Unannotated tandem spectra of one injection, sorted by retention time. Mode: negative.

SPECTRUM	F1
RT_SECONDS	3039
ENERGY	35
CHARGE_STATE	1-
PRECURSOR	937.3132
m/z	Height
919.2875	766
905.3760	1000
877.1763	193
873.4269	248
775.2775	167
757.2306	322
741.3218	219
561.2858	174
485.2599	185
283.3279	167

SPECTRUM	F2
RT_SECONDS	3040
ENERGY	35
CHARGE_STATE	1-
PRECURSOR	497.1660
m/z	Height
244.9860	92
203.0244	1000
159.9446	52

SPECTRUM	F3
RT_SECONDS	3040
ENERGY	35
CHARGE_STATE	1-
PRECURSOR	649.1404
m/z	Height
631.3998	466
630.2554	97
607.1850	55
605.2598	145
604.4160	108
589.5532	150
587.5789	113
528.2707	72
473.4578	1000
471.8458	55

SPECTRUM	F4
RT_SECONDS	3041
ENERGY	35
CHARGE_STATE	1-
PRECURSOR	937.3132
m/z	Height
919.1962	751
907.4675	221
905.3765	1000
893.2103	255
891.8331	351
873.2421	281
857.2711	207
841.1158	223
740.3687	213
561.2436	304

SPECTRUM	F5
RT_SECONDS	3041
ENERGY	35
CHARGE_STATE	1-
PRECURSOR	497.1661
m/z	Height
245.0536	77
203.0253	1000
159.9530	65

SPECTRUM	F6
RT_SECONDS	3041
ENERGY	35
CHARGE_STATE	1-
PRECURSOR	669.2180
m/z	Height
651.2059	158
639.3602	203
339.1898	325
327.2381	205
325.2711	137
324.1501	114
313.2153	96
311.1033	1000
309.1999	108
295.2031	79

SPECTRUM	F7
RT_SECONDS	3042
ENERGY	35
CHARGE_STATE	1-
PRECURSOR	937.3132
m/z	Height
920.4628	738
908.3747	526
907.5310	281
906.5507	1000
905.4600	335
894.2736	340
874.3734	336
742.1429	625
562.5104	611
308.1783	523

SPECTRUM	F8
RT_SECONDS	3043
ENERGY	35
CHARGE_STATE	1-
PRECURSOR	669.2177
m/z	Height
651.3250	176
639.2429	174
339.2476	328
327.2059	160
325.2269	144
324.1209	76
313.1472	84
311.1620	1000
309.2108	131
295.1761	93

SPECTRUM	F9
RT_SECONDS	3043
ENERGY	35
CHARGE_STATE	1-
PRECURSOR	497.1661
m/z	Height
245.1232	84
203.0583	1000
160.0092	66

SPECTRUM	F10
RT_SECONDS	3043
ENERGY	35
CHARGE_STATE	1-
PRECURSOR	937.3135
m/z	Height
920.1263	662
908.5900	605
906.3206	702
905.4827	476
892.4955	644
874.4161	508
873.7362	456
758.3053	421
679.5962	438
308.2016	1000

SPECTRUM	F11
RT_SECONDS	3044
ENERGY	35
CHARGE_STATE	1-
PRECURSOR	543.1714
m/z	Height
528.3745	40
526.3630	45
499.2197	89
485.8588	308
473.7140	62
448.3145	106
425.3592	72
379.3531	61
310.1786	120
269.1470	1000

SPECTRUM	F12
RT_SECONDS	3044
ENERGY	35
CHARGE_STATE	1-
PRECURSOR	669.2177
m/z	Height
652.3514	93
651.3019	139
639.2986	141
339.1508	260
327.1646	152
325.1642	146
324.1729	93
313.1520	91
312.1522	208
311.0859	1000

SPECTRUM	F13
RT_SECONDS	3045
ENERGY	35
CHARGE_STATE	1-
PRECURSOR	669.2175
m/z	Height
651.3455	166
639.2652	164
339.2544	303
327.3083	191
325.2467	101
324.1825	86
313.2679	89
311.0783	1000
309.2134	96
295.2182	62

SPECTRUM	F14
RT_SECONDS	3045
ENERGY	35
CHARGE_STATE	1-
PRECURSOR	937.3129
m/z	Height
920.2941	1000
908.3491	599
907.7131	377
906.4404	479
808.5252	428
757.3937	876
641.2582	358
561.4039	359
544.3429	417
532.0627	405

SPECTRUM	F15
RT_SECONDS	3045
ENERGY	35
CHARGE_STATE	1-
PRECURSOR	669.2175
m/z	Height
651.2646	123
639.3184	141
339.1689	250
327.1436	183
325.1789	137
313.1348	80
312.1926	174
311.0637	1000
309.2251	85
295.1276	92

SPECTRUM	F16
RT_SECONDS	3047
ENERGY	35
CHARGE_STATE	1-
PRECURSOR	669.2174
m/z	Height
651.3092	121
639.3132	144
339.1906	302
327.2168	159
325.1840	164
313.1666	92
312.1606	156
311.1279	1000
309.2372	72
295.1722	94

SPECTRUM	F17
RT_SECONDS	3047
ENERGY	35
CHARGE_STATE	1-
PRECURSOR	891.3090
m/z	Height
873.1685	175
843.0648	192
695.2486	1000
533.1678	91
515.1921	58
485.1883	51
341.2252	26
339.1841	45
337.1019	30
327.1216	30

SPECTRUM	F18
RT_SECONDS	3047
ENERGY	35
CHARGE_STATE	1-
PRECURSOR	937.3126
m/z	Height
921.4599	1000
919.3700	265
909.2542	499
853.3050	323
851.3981	167
789.2158	164
777.1584	366
758.6234	186
704.8621	148
417.3505	192

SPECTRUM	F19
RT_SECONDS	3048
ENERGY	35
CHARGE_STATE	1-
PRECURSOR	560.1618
m/z	Height
542.3211	965
516.3740	534
497.0566	381
476.3126	253
468.2896	1000
441.3666	316
423.3580	706
399.0697	137

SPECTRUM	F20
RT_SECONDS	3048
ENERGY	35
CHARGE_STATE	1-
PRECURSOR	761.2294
m/z	Height
743.2239	65
699.3443	29
687.1671	78
619.3171	25
563.3273	501
545.2264	1000
491.3195	99
269.0618	273

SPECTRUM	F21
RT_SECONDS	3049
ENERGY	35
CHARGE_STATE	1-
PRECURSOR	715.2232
m/z	Height
697.7501	73
696.4276	106
685.3302	125
671.2592	263
640.9020	107
563.3704	629
545.2827	1000
527.0992	100
431.4410	81
425.0168	203

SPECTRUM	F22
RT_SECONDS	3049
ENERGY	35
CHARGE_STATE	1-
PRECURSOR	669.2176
m/z	Height
652.2980	266
640.2781	205
340.1872	312
339.2068	221
328.2040	172
326.2997	201
325.2057	183
313.1491	269
312.1498	742
311.1575	1000

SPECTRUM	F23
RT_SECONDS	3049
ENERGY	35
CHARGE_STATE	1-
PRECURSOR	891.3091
m/z	Height
873.1047	137
843.1390	196
695.2817	1000
533.1620	80
515.2507	56
485.1672	59
341.2425	21
339.2454	48
337.2740	29
327.1822	31

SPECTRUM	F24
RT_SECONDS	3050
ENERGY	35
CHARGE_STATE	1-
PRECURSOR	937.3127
m/z	Height
921.4786	1000
920.5038	240
895.2073	205
849.1126	166
770.3526	300
666.5895	182
595.4799	136
495.2171	250
417.3903	296
399.2217	115

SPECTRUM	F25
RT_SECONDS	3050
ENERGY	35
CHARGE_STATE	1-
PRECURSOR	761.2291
m/z	Height
743.3699	66
699.2709	26
687.1691	81
619.2252	30
563.2410	438
545.3212	1000
491.3675	126
269.0906	284

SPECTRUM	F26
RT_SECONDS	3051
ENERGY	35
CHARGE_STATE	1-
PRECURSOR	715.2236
m/z	Height
672.5482	71
671.2277	184
611.1232	91
567.3962	71
563.3335	486
547.3801	99
546.4807	181
545.2065	1000
527.3931	73
484.9911	74

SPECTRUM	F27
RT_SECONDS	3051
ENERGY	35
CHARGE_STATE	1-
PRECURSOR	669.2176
m/z	Height
652.2830	240
640.2885	237
340.2486	313
339.2041	191
328.2106	174
327.2201	162
326.2163	156
313.1552	214
312.1363	685
311.1695	1000

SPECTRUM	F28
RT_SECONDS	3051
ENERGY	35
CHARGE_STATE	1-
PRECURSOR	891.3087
m/z	Height
873.1615	179
843.0899	168
695.2839	1000
533.2151	97
515.2228	46
485.1207	54
431.3250	27
339.2628	32
337.2119	35
327.1727	37

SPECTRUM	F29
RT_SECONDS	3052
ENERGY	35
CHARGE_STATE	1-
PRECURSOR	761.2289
m/z	Height
743.2707	64
699.2836	28
687.2799	80
641.3041	23
619.2278	46
563.2551	511
545.2431	1000
491.3380	136
269.1098	345

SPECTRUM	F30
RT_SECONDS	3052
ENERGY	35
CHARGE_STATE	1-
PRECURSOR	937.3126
m/z	Height
921.3665	1000
920.2419	688
909.6247	338
908.8165	575
907.7314	316
895.1805	350
877.2569	382
729.0804	461
669.1653	308
580.4420	330

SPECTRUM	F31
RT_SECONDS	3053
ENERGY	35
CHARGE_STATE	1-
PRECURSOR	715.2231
m/z	Height
698.0670	132
685.7925	182
563.1895	140
552.8803	165
547.4966	279
545.2751	1000
527.5121	158
518.5235	159
511.1626	145
490.3672	156

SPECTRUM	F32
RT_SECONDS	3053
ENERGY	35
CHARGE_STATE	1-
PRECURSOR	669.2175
m/z	Height
652.3229	225
640.2391	256
340.1599	255
339.1710	249
328.2675	183
327.1739	171
325.1600	173
313.1641	258
312.1607	805
311.1458	1000

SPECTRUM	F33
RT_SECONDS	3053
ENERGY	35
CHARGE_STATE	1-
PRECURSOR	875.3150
m/z	Height
857.3098	218
746.2481	501
745.2800	136
602.2718	132
567.3651	85
566.1512	1000
308.1192	737
293.1933	88
272.1935	313
254.1875	160

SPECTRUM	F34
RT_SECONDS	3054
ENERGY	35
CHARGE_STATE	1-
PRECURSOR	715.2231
m/z	Height
699.3860	210
698.3643	167
697.5034	201
685.1337	204
665.5721	209
617.8999	190
553.5029	316
546.4111	305
545.1472	1000
518.1808	170

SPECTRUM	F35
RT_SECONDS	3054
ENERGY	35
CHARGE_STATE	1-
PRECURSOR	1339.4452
m/z	Height
1321.5967	746
1293.3838	712
981.9271	184
806.0465	1000
470.1487	688

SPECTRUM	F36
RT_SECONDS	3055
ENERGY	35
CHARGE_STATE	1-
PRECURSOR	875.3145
m/z	Height
857.2703	257
856.4687	77
746.2676	418
745.2520	101
602.1258	90
566.2747	1000
308.1583	619
293.1210	112
272.0975	334
254.1050	122

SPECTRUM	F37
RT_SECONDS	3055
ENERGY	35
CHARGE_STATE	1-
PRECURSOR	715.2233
m/z	Height
685.7238	979
679.3112	625
675.1154	455
672.4582	638
666.5955	675
564.3683	546
552.1526	673
545.2576	780
389.1217	547
311.2262	1000

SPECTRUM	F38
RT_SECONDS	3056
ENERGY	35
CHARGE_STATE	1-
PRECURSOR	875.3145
m/z	Height
858.3043	84
857.1808	199
746.2247	448
602.2208	111
567.2424	142
566.2258	1000
308.0875	603
293.1276	80
272.1786	291
254.0396	130

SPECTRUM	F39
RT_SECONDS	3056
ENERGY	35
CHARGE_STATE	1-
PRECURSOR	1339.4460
m/z	Height
1143.6588	1000
837.4230	421

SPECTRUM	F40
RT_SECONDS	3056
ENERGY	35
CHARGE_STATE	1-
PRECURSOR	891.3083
m/z	Height
873.1661	165
843.0772	177
696.2993	45
695.2851	1000
545.2371	46
533.2697	97
515.1476	74
485.2410	42
339.1975	35
327.1219	36

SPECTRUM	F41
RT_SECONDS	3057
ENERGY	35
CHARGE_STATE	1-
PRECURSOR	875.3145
m/z	Height
857.4373	177
856.5278	81
746.3306	269
745.7248	137
602.2109	77
566.2494	1000
308.1522	567
293.1265	112
272.1700	307
254.1742	95

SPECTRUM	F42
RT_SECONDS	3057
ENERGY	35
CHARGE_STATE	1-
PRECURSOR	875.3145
m/z	Height
857.2072	215
747.2641	98
746.2401	397
602.2290	95
567.3035	160
566.2261	1000
308.1702	611
293.2143	94
272.1265	266
254.0917	107

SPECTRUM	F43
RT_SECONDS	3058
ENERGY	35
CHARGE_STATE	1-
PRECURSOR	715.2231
m/z	Height
698.5504	554
686.4034	736
679.6693	1000
672.3782	926
671.5222	569
572.4584	233
564.3978	352
546.0029	571
467.4435	190
235.1505	191

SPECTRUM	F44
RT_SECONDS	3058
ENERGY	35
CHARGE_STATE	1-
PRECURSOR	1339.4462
m/z	Height
980.7985	891
630.5214	1000

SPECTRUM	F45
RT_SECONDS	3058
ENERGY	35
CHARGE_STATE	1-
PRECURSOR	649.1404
m/z	Height
634.5007	995
630.6096	373
607.1653	535
533.2056	590
524.4333	413
507.3563	437
473.3259	656
472.2687	546
471.4373	1000
351.1817	347

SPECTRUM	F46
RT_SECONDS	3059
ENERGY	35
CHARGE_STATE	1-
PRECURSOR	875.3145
m/z	Height
857.2032	217
747.3794	50
746.2669	348
602.2805	60
567.3260	82
566.2355	1000
308.1169	498
293.2813	86
272.1772	244
254.0722	83

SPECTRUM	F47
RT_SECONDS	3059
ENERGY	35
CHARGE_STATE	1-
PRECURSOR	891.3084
m/z	Height
873.1547	194
843.1966	161
695.2644	1000
545.2723	46
533.2089	82
515.1861	61
485.2142	38
339.2275	35
337.2762	25
327.1514	29

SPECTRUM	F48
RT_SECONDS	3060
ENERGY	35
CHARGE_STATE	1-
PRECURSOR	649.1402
m/z	Height
634.1812	288
616.3096	486
577.2086	224
525.7037	337
498.3017	174
472.4392	1000
471.5251	468
470.8107	941
399.9488	268
310.1575	150

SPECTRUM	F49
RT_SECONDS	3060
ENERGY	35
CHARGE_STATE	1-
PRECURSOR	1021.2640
m/z	Height
1003.4888	524
1002.2695	381
905.1791	504
841.3711	460
822.8226	623
768.4525	515
738.2834	1000
677.5246	625
521.4431	563
458.2183	604

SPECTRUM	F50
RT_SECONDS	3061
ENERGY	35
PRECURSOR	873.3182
m/z	Height
855.3735	460
854.3839	120
744.3137	802
600.3588	256
566.2881	975
565.6531	163
564.2609	1000
308.1389	569
306.1486	454
272.2282	436

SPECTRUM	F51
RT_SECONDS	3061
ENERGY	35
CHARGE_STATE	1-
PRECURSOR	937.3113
m/z	Height
919.1888	1000
907.1253	549
875.2168	392
759.3809	203
757.2715	229
741.0868	432
664.2239	212
632.4491	197
628.2751	570
308.2883	234

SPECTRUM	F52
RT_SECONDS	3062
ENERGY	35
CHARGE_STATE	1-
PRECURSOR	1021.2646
m/z	Height
1003.4539	366
925.2500	103
891.0836	356
854.3319	170
780.3240	343
749.5856	444
684.5439	204
665.0892	1000
517.3534	329
373.1337	623

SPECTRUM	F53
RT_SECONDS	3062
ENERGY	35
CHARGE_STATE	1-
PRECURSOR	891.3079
m/z	Height
873.1641	221
843.1063	156
696.2473	41
695.2966	1000
545.2936	36
533.1445	79
515.1575	50
485.1436	44
371.2880	26
339.1870	33

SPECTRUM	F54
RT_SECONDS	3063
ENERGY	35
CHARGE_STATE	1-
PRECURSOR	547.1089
m/z	Height
295.1038	131
253.1250	1000
236.9676	20

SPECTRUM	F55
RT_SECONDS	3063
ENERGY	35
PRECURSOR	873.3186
m/z	Height
855.4197	458
829.1458	122
744.3972	548
600.2048	243
566.2421	931
564.2556	1000
308.1242	457
306.1893	405
272.1552	309
254.1381	137

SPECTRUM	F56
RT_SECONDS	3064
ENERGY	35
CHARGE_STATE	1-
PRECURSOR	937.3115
m/z	Height
919.3129	1000
907.1331	880
905.5180	464
887.3757	389
847.5410	372
841.4702	586
761.2228	385
741.5438	917
628.2896	639
545.2586	521

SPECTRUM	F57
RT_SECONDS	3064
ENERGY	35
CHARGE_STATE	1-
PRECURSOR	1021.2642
m/z	Height
1003.5889	410
989.3724	180
977.2083	437
959.5002	1000
941.2822	143
873.2896	415
853.2810	293
697.7693	253
540.9955	391
443.6603	314

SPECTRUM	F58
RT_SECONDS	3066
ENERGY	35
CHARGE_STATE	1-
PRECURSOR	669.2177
m/z	Height
651.3929	126
639.3028	157
339.2451	278
327.1550	212
325.2730	138
324.1318	79
313.2195	91
311.0927	1000
309.1960	108
295.2818	63

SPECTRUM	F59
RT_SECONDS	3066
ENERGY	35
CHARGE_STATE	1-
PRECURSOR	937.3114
m/z	Height
919.2264	1000
907.3911	449
905.4274	390
889.0650	387
759.4385	261
741.2819	963
740.4113	218
731.5101	196
628.3743	366
597.3887	225

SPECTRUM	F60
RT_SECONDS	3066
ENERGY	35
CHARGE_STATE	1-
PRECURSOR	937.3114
m/z	Height
920.3651	325
919.3392	631
908.3693	1000
907.6757	625
906.1631	625
905.2670	345
857.3264	544
741.9541	781
739.8297	305
628.3133	376

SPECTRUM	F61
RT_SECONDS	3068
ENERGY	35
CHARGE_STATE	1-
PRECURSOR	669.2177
m/z	Height
651.2818	174
639.3251	132
609.2880	81
339.2268	267
327.2002	167
325.1464	113
313.2452	83
311.0336	1000
309.1684	109
295.1495	99

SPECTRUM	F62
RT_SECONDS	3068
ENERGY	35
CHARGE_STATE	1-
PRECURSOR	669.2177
m/z	Height
651.2933	135
639.3242	112
340.2018	78
339.1825	258
327.1649	149
325.1747	122
312.1635	151
311.0685	1000
309.1829	90
295.1183	86

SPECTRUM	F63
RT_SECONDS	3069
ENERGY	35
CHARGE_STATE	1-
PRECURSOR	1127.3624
m/z	Height
1109.4078	763
1083.5098	384
1079.4207	1000
998.2478	288
933.3325	405
931.3356	198
919.1493	286
917.4617	333
883.3342	294
579.9674	238

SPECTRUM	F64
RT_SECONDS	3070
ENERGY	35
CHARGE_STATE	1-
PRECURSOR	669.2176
m/z	Height
651.2974	148
639.2612	174
339.2416	256
327.2335	170
325.2366	131
324.1881	95
313.2576	86
311.0854	1000
309.2074	70
295.1702	70

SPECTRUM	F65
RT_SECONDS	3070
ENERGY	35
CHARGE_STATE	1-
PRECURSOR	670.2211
m/z	Height
651.3215	127
640.3660	88
639.3045	131
340.2822	91
339.1767	270
327.1702	172
325.2197	124
313.1765	96
312.1484	216
311.1452	1000

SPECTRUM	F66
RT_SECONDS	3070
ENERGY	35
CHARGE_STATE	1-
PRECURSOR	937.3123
m/z	Height
920.4557	911
915.6146	457
908.4102	1000
907.4683	521
894.4692	736
877.6835	552
852.2887	594
744.1868	663
742.5105	568
362.1154	477

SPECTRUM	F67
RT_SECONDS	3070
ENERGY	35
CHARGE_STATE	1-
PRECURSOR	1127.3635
m/z	Height
1109.3988	972
1091.6842	1000
1083.3008	533
1079.3337	860
1078.0891	880
1041.2795	501
1031.6313	682
931.3456	752
929.4790	529
629.4188	435

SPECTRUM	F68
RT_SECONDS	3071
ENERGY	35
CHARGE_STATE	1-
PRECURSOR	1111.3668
m/z	Height
1076.0931	281
1067.7610	358
1066.7794	526
1048.2390	464
933.3890	387
842.2158	414
739.3058	641
695.8723	479
633.2017	463
555.2214	1000

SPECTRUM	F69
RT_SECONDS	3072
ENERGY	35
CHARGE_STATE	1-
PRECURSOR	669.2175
m/z	Height
651.3159	113
639.3163	118
340.2231	80
339.1541	261
327.2000	170
325.1799	128
324.1790	82
313.1483	88
312.1597	165
311.0570	1000

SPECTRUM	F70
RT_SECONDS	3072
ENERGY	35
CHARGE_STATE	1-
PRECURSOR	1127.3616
m/z	Height
1107.2021	475
1097.5891	862
1079.3792	968
965.3336	490
933.4723	486
931.6025	453
913.6953	556
746.0514	1000
625.3683	530
449.6768	528

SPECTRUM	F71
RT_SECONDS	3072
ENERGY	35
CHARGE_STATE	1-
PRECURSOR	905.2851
m/z	Height
887.3437	68
875.3649	1000
709.2637	42
547.3625	55
517.3160	82

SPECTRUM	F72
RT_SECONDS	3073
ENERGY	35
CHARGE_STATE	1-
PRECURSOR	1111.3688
m/z	Height
1093.8240	220
1093.1254	172
1081.7056	475
1009.3208	348
911.4891	593
741.4694	1000
733.2859	316
599.1810	147
523.4274	222
399.1615	521

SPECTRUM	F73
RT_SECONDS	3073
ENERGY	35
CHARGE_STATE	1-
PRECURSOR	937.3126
m/z	Height
909.2776	104
895.3056	1000
879.4311	130
876.4872	118
859.5107	93
853.1855	408
851.3068	151
850.6967	332
798.6347	110
762.9227	95

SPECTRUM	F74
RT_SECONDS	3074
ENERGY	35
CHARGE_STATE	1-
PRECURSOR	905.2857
m/z	Height
887.3685	58
875.3670	1000
709.3500	31
547.1678	44
517.2999	94

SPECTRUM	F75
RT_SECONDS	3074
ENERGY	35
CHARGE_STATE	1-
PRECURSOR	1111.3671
m/z	Height
1076.9974	545
1049.8707	1000
934.7976	132
930.5109	368
491.2926	393
357.3351	62

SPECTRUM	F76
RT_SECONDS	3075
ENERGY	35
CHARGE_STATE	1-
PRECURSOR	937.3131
m/z	Height
921.1028	353
909.4390	176
895.3383	1000
893.4907	136
853.2347	743
851.3237	357
809.2992	225
789.3296	137
743.2466	214
547.3488	125

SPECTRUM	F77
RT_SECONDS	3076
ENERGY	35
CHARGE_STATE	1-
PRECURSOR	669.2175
m/z	Height
652.2901	268
640.2697	256
340.1963	340
339.1620	239
328.2406	223
327.1882	201
326.0999	174
313.1358	328
312.1284	917
311.1318	1000

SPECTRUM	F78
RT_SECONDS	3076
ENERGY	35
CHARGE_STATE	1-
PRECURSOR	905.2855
m/z	Height
887.3865	60
875.3508	1000
709.2051	34
547.2706	46
517.3094	79

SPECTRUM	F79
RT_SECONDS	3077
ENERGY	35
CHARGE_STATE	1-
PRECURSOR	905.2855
m/z	Height
888.3229	29
887.3682	64
876.3530	477
875.3804	1000
709.2897	22
548.2565	21
547.2386	46
518.3554	23
517.2398	83

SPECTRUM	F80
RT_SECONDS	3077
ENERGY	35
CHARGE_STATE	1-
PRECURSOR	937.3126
m/z	Height
909.4591	116
902.8699	135
895.2192	1000
853.4912	248
852.8286	146
851.4897	376
809.2150	152
743.4999	227
742.6406	211
691.3908	148

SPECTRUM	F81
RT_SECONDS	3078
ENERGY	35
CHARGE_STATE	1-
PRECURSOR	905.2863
m/z	Height
888.3779	37
887.3074	54
876.3217	641
875.3589	1000
709.3321	22
547.2965	61
518.3508	29
517.2491	94

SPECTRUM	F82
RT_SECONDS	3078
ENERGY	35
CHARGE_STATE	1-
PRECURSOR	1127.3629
m/z	Height
1110.0916	1000
1097.5952	270
1080.4432	300
1079.3118	250
1049.4163	112
934.2560	111
932.2881	158
895.2281	124
735.6178	106
531.4739	100

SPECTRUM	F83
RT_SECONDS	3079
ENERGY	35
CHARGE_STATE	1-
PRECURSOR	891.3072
m/z	Height
873.1805	668
846.3523	45
843.0173	51
695.2812	1000
618.3256	31
533.1201	68
515.2031	143
455.0618	37
413.2973	40
337.2371	35

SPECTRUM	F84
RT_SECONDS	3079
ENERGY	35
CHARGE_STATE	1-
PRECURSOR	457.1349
m/z	Height
439.1237	561
425.0631	211
415.2831	451
412.8548	357
411.3346	265
397.3040	1000
396.1807	284
385.0108	281
361.3080	254
243.2679	271

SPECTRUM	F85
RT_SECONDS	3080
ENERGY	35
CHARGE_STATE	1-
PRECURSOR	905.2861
m/z	Height
888.3369	33
887.3570	69
876.3412	575
875.3507	1000
709.3150	34
547.3364	51
518.3407	32
517.2238	81

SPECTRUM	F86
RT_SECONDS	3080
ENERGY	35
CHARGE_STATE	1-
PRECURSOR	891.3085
m/z	Height
873.2402	740
846.4003	54
842.9661	47
762.1130	40
695.2773	1000
618.1193	35
582.3694	42
533.1907	58
515.1751	133
339.2387	37

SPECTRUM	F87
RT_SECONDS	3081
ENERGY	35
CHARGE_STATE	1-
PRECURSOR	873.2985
m/z	Height
855.3879	562
744.3777	525
743.7206	221
600.3000	1000
599.4236	131
566.3289	383
564.2913	217
308.2080	266
306.1386	138
272.1649	224

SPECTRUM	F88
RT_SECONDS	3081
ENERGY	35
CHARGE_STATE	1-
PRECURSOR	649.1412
m/z	Height
631.4440	826
611.2231	630
607.2923	641
606.4531	952
589.4117	826
563.5229	791
473.3267	1000
472.3612	835
449.4734	899
417.1791	670

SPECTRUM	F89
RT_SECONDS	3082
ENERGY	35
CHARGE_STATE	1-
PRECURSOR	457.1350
m/z	Height
439.2686	393
424.7430	99
413.1507	340
411.0620	257
397.3733	1000
396.7666	135
361.1534	115
349.0386	141
341.3557	183
308.0988	105

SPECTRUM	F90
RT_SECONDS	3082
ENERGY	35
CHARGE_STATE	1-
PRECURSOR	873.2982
m/z	Height
855.3032	617
854.3185	104
744.3854	658
600.3411	1000
599.4658	110
566.2810	437
564.3233	151
520.3672	89
308.0906	216
272.1728	191

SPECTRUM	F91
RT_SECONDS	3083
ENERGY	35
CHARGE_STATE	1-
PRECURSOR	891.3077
m/z	Height
873.1768	671
872.4980	44
847.4741	42
846.3772	78
843.1904	60
695.3407	1000
582.0571	42
533.2327	85
515.0925	165
337.1686	45

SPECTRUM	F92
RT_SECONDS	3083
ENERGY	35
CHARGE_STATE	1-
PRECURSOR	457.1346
m/z	Height
439.1932	193
438.3353	117
415.2406	142
413.2408	151
412.1446	103
411.2411	334
397.4219	1000
289.1779	81
277.2861	98
244.1468	96

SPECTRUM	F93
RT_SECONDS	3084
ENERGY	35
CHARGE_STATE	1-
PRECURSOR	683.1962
m/z	Height
665.3409	147
639.2587	698
609.3039	126
353.2376	1000
341.1679	340
339.2279	110
338.2149	254
311.1880	692
309.1609	93
294.1493	100

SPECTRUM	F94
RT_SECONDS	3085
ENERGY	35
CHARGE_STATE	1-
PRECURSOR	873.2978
m/z	Height
855.2789	656
854.3412	158
744.3763	571
743.5529	225
600.3687	1000
599.4248	155
566.2846	344
564.3912	173
308.0767	227
272.2049	227

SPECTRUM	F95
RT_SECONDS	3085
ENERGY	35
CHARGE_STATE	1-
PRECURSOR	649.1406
m/z	Height
631.3609	1000
627.4210	288
607.2556	389
606.3118	340
605.2668	763
589.3958	180
588.3327	229
473.3585	705
472.2714	363
471.2099	177

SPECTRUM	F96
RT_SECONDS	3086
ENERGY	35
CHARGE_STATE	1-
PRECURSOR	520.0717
m/z	Height
492.0822	97
484.2389	84
476.1619	979
440.2662	544
414.2736	156
412.2142	58
397.1840	397
373.2343	1000
371.2372	135
359.1582	332

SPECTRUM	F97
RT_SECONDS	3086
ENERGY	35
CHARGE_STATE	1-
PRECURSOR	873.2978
m/z	Height
857.3641	387
856.1888	441
845.3181	1000
746.3801	261
745.3067	417
601.2703	571
566.2994	618
565.4021	256
308.0616	339
272.1779	264

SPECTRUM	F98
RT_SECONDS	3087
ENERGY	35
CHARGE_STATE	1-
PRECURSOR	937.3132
m/z	Height
919.4689	275
893.4425	52
889.2614	146
795.3393	89
741.2436	1000
664.0795	26
565.3804	100
547.3276	223
545.3552	30
415.2625	59

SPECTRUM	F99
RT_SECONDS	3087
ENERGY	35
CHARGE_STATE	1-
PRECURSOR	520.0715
m/z	Height
492.0707	104
484.2191	58
476.1465	851
440.2311	488
414.2064	114
412.1656	36
397.2221	421
373.1544	1000
371.2172	142
359.2194	329

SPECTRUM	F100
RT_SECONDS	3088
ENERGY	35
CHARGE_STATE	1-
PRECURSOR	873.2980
m/z	Height
857.3275	242
856.2513	346
845.4128	1000
746.3823	192
745.4117	293
601.2604	329
566.2982	371
565.4484	168
308.2212	287
272.1763	178

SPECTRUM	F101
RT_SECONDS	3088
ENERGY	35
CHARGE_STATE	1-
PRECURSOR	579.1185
m/z	Height
375.1297	1000

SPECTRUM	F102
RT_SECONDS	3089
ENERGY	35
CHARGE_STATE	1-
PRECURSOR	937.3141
m/z	Height
919.2444	250
893.3068	26
889.2934	85
795.3328	106
741.2218	1000
664.0524	48
565.3339	147
547.2691	248
415.3085	40
271.0972	51

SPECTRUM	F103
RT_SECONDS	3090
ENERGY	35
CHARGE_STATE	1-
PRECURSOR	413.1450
m/z	Height
371.1830	198
353.2394	472
209.0367	1000
194.0865	152
179.0452	86

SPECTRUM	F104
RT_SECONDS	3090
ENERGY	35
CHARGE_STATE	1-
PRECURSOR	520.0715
m/z	Height
492.1065	87
484.2082	70
476.1241	932
440.2374	518
414.1898	133
412.2141	47
397.1367	375
373.1802	1000
371.1324	148
359.2676	289

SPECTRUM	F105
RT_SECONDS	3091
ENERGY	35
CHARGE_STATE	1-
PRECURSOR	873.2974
m/z	Height
857.3191	287
856.2846	372
845.3607	1000
830.3237	267
746.2689	218
745.3539	258
601.3014	434
566.3179	392
308.1827	267
272.1772	217

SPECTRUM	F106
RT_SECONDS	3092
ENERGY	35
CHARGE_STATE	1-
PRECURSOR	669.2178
m/z	Height
651.3061	208
639.3458	179
339.1883	330
327.2357	216
325.2503	138
324.0684	133
313.2485	90
311.1019	1000
309.1290	103
295.2476	103

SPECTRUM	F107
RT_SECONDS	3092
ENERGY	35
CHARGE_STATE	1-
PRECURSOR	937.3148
m/z	Height
919.2337	204
893.1026	29
889.3358	94
795.3076	90
741.2302	1000
565.3370	156
547.3126	298
545.3237	21
415.2454	23
271.1630	28

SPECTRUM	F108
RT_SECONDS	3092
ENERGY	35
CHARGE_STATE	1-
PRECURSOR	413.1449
m/z	Height
371.1496	313
353.1844	702
275.1165	37
251.1045	21
209.0709	1000
193.9855	140
179.0965	72

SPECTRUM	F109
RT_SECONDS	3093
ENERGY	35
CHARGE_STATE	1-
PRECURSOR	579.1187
m/z	Height
375.1119	1000

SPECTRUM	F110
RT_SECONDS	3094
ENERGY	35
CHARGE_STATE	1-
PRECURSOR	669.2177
m/z	Height
651.2396	165
639.3180	182
339.1599	327
327.2207	229
325.2588	99
324.2488	94
313.2378	75
311.1255	1000
309.1542	108
295.0974	93

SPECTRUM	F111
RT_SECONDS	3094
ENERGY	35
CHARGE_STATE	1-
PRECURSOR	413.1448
m/z	Height
371.1138	437
353.1568	949
275.1819	44
251.1440	32
209.0497	1000
194.0912	140
179.1036	56

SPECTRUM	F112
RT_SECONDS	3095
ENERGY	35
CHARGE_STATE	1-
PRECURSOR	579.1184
m/z	Height
375.1100	1000

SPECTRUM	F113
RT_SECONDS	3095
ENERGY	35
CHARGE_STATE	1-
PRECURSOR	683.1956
m/z	Height
665.2249	135
639.2835	648
609.3162	134
353.2363	1000
341.1767	385
339.2386	101
338.1206	228
311.1249	864
297.1738	98
294.1609	107

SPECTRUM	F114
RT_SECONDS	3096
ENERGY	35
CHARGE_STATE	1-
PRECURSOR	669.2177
m/z	Height
651.3331	188
639.2413	168
339.2268	329
327.1272	175
325.2448	108
324.0762	94
313.2264	91
311.0843	1000
309.0782	100
295.1612	89

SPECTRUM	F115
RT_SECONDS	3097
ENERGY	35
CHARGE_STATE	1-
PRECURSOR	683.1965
m/z	Height
665.4080	154
639.3467	521
609.3536	186
353.1917	1000
341.2735	438
338.1555	225
327.1584	127
323.1464	104
311.1301	729
309.1662	96

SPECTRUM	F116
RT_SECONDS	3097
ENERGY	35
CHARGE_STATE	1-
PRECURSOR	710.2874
m/z	Height
692.5829	65
691.6432	60
666.2293	1000
665.5538	48
656.7472	35
564.1856	107
520.2754	979
484.2726	126
401.2789	40
308.0843	50

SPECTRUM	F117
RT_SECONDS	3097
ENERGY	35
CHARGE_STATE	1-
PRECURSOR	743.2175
m/z	Height
725.2224	986
724.4442	690
700.0562	336
699.3497	1000
698.4758	475
697.1972	285
581.2652	460
564.3002	297
545.2902	453
367.2275	389

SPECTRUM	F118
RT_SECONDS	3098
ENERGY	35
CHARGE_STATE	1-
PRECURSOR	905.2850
m/z	Height
887.4117	56
875.3743	1000
547.2643	51
517.2209	96

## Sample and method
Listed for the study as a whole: Petroselinum crispum, blank sample
MS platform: LTQ-FT (Thermo Fisher Scientific)
Sample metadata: treatment: cultivation shelf grown, 34S labeled; tissue: root; organism: Petroselinum crispum
Study: LC-MS analysis of parsley
Repository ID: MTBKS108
